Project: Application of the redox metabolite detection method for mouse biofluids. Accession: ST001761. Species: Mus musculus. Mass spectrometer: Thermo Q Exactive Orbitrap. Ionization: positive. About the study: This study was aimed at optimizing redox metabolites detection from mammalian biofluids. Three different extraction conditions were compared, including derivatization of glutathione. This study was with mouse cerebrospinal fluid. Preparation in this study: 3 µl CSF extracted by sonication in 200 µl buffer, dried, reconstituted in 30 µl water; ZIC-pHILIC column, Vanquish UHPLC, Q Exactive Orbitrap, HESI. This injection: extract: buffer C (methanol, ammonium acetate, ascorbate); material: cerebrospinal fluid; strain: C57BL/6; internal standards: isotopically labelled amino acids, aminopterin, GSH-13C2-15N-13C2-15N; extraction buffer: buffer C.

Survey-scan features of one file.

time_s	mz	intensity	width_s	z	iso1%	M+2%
1143	268.893	1.2e5	26	-	-	-
1143	242.914	8.3e4	23	-	-	-
1143	226.936	7.8e4	27	-	-	-
1143	358.879	4.3e4	14	-	-	-
1143	240.930	4.0e4	15	-	-	-
1143	290.883	4.0e4	15	-	-	-
1143	346.894	3.8e4	12	-	-	-
1143	388.850	2.9e4	12	-	-	-
1143	348.878	2.5e4	17	-	-	-
1143	356.855	2.3e4	12	-	-	-
1143	362.871	1.9e4	15	-	-	-
1145	374.857	1.0e5	15	-	-	-
1145	484.895	9.1e4	78	-	-	-
1145	414.849	8.6e4	18	-	-	-
1145	292.908	6.3e4	18	-	-	-
1145	398.872	3.8e4	14	-	-	-
1145	306.901	3.8e4	15	-	-	-
1145	412.866	2.7e4	11	-	-	-
1145	262.912	2.6e4	11	-	-	-
1145	396.848	2.5e4	11	-	-	-
1146	546.793	7.1e4	15	-	-	-
1146	586.785	5.5e4	14	-	-	-
1146	454.842	5.2e4	12	-	-	-
1146	480.821	3.2e4	17	-	-	-
1146	464.843	3.1e4	18	-	-	-
1146	676.770	3.0e4	9	-	-	-
1146	239.127	2.6e4	29	-	-	-
1146	247.226	2.4e4	29	-	-	-
1146	570.807	2.3e4	8	-	-	-
1146	144.102	2.1e4	15	-	-	-
1146	170.117	2.0e4	68	-	-	-
1146	327.077	1.8e4	14	-	-	-
1146	129.102	1.7e4	15	-	-	-
1148	286.928	1.2e5	38	-	-	-
1148	652.757	5.1e4	15	-	-	-
1148	444.851	4.5e4	17	-	-	-
1148	312.907	4.2e4	20	-	-	-
1148	692.748	3.5e4	11	-	-	-
1148	478.837	2.9e4	9	-	-	-
1148	686.199	2.2e4	175	-	-	-
1148	288.195	2.1e4	116	-	-	-
1148	443.837	2.1e4	14	-	-	-
1148	332.900	2.1e4	18	-	-	-
1148	557.245	1.9e4	14	-	-	-
1149	484.843	6.8e4	35	-	-	-
1149	352.899	6.1e4	23	-	-	-
1149	418.871	5.8e4	24	-	-	-
1149	752.761	3.8e4	11	-	-	-
1149	758.719	3.4e4	8	-	-	-
1149	332.998	3.1e4	69	-	-	-
1149	272.915	3.1e4	15	-	-	-
1149	485.828	3.0e4	9	-	-	-
1149	250.051	2.6e4	20	-	-	-
1149	736.739	2.4e4	11	-	-	-
1149	798.712	2.3e4	8	-	-	-
1149	200.201	1.8e4	27	-	-	-
1149	463.833	1.8e4	6	-	-	-
1151	637.779	5.5e4	9	-	-	-
1151	508.826	2.5e4	11	-	-	-
1151	656.776	2.4e4	6	-	-	-
1151	550.814	2.1e4	24	-	-	-
1152	531.815	9.1e4	17	-	-	-
1152	584.798	7.2e4	23	-	-	-
1152	626.788	5.1e4	20	-	-	-
1152	604.794	4.0e4	17	-	-	-
1152	690.760	3.9e4	23	-	-	-
1152	590.806	3.6e4	65	-	-	-
1152	549.802	2.7e4	14	-	-	-
1152	845.774	2.4e4	11	-	-	-
1152	164.136	2.3e4	213	-	-	-
1154	378.879	5.8e4	26	-	-	-
1154	774.742	2.8e4	12	-	-	-
1154	213.185	2.3e4	9	-	-	-
1154	137.060	2.3e4	35	-	-	-
1155	806.728	3.4e4	54	-	-	-
1155	857.735	2.6e4	9	-	-	-
1157	120.089	2.5e4	228	-	-	-
1158	477.846	6.9e4	50	-	-	-
1158	593.831	4.2e4	44	-	-	-
1158	763.749	3.3e4	15	-	-	-
1158	121.086	2.4e4	14	-	-	-
1160	866.723	5.9e4	51	-	-	-
1160	677.310	2.9e4	15	-	-	-
1160	712.256	2.9e4	17	-	-	-
1160	856.266	2.7e4	26	-	-	-
1160	189.148	2.3e4	11	-	-	-
1161	129.091	3.0e4	71	-	-	-
1161	781.302	2.8e4	8	-	-	-
1161	836.257	2.5e4	24	-	-	-
1161	876.275	2.4e4	14	-	-	-
1161	195.138	2.2e4	15	-	-	-
1161	772.284	1.9e4	12	-	-	-
1163	855.765	1.1e5	45	-	-	-
1163	910.722	7.7e4	48	-	-	-
1163	888.739	7.6e4	44	-	-	-
1163	700.765	7.0e4	47	-	-	-
1163	773.755	6.9e4	20	-	-	-
1163	635.320	3.5e4	36	-	-	-
1163	710.284	3.4e4	8	-	-	-
1163	666.320	3.4e4	47	-	-	-
1163	186.149	2.6e4	17	-	-	-
1163	183.138	2.6e4	259	-	-	-
1163	172.097	2.2e4	23	-	-	-
1164	824.765	8.1e4	50	-	-	-
1164	689.773	5.9e4	48	-	-	-
1164	859.710	5.3e4	30	-	-	-
1164	899.728	3.9e4	36	-	-	-
1164	659.275	3.2e4	20	-	-	-
1164	918.266	3.0e4	11	-	-	-
1164	582.338	2.8e4	30	-	-	-
1164	553.311	2.5e4	20	-	-	-
1164	838.227	2.2e4	18	-	-	-
1164	739.812	2.1e4	18	-	-	-
1164	120.972	1.8e4	11	-	-	-
1166	845.274	4.3e4	14	-	-	-
1166	615.311	3.4e4	39	-	-	-
1166	679.771	3.2e4	27	-	-	-
1166	251.070	2.4e4	24	-	-	-
1166	200.172	2.0e4	12	-	-	-
1166	73.196	1.7e4	6	-	-	-
1167	795.737	6.1e4	38	-	-	-
1167	509.849	3.5e4	38	-	-	-
1167	132.102	2.9e4	38	-	-	-
1167	118.050	2.8e4	262	-	-	-
1167	697.320	2.7e4	15	-	-	-
1167	765.739	2.7e4	24	-	-	-
1167	96.957	2.4e4	18	-	-	-
1167	125.060	2.0e4	47	-	-	-
1169	659.776	5.9e4	45	-	-	-
1169	413.859	5.8e4	44	-	-	-
1169	448.849	5.0e4	41	-	-	-
1169	112.039	2.3e4	9	-	-	-
1170	870.701	1.1e5	47	-	-	-
1170	793.765	9.7e4	39	-	-	-
1170	837.727	9.3e4	45	-	-	-
1170	784.743	5.6e4	47	-	-	-
1170	730.294	4.3e4	15	-	-	-
1170	741.284	3.1e4	30	-	-	-
1172	128.946	1.2e5	23	-	-	-
1172	612.837	1.1e5	47	-	-	-
1172	435.854	1.1e5	45	-	-	-
1172	848.718	1.1e5	38	-	-	-
1172	128.993	1.0e5	24	-	-	-
1172	553.813	1.0e5	45	-	-	-
1172	488.838	8.9e4	50	-	-	-
1172	447.346	7.6e4	41	-	-	-
1172	358.917	6.5e4	38	-	-	-
1172	497.855	6.4e4	33	-	-	-
1172	817.719	6.1e4	48	-	-	-
1172	708.311	5.5e4	24	-	-	-
1172	890.707	5.2e4	50	-	-	-
1172	274.897	5.1e4	32	-	-	-
1172	941.719	4.9e4	36	-	-	-
1172	637.795	4.9e4	32	-	-	-
1172	930.728	4.7e4	30	-	-	-
1172	674.836	4.1e4	53	-	-	-
1172	912.692	4.1e4	54	-	-	-
1172	360.877	3.9e4	17	-	-	-
1172	901.700	3.9e4	53	-	-	-
1172	688.302	3.5e4	36	-	-	-
1172	128.970	3.3e4	23	-	-	-
1172	761.293	2.8e4	21	2	129	-
1172	823.293	2.8e4	29	2	93	-
1172	359.895	2.3e4	9	-	-	-
1173	928.757	1.2e5	48	-	-	-
1173	897.756	9.3e4	21	-	-	-
1173	815.747	9.0e4	57	-	-	-
1173	727.819	6.6e4	50	-	-	-
1173	425.867	6.3e4	29	-	-	-
1173	731.754	5.1e4	21	-	-	-
1173	919.738	4.7e4	45	-	-	-
1173	921.709	3.9e4	42	-	-	-
1173	542.320	3.7e4	45	-	-	-
1173	739.311	3.2e4	23	-	-	-
1173	487.868	2.4e4	14	-	-	-
1173	878.247	2.4e4	12	-	-	-
1175	342.885	7.6e4	35	-	-	-
1175	128.945	7.4e4	32	-	-	-
1175	425.286	6.7e4	42	-	-	-
1175	316.188	6.2e4	48	-	-	-
1175	800.810	6.0e4	42	-	-	-
1175	615.813	4.8e4	29	-	-	-
1175	895.783	4.0e4	45	-	-	-
1175	128.937	3.5e4	27	-	-	-
1175	84.044	3.3e4	24	-	-	-
1175	610.864	3.2e4	24	-	-	-
1175	84.964	2.9e4	32	-	-	-
1175	168.938	2.8e4	27	-	-	-
1175	121.086	2.5e4	54	-	-	-
1175	213.098	2.5e4	14	-	-	-
1175	185.165	2.4e4	15	-	-	-
1175	116.016	1.9e4	14	-	-	-
1176	716.828	1.2e5	32	-	-	-
1176	212.032	9.1e4	33	-	-	-
1176	128.963	5.6e4	35	-	-	-
1176	464.856	5.3e4	54	-	-	-
1176	526.831	4.1e4	35	-	-	-
1176	217.105	4.0e4	18	-	-	-
1176	203.223	3.2e4	29	-	-	-
1176	215.125	2.5e4	24	-	-	-
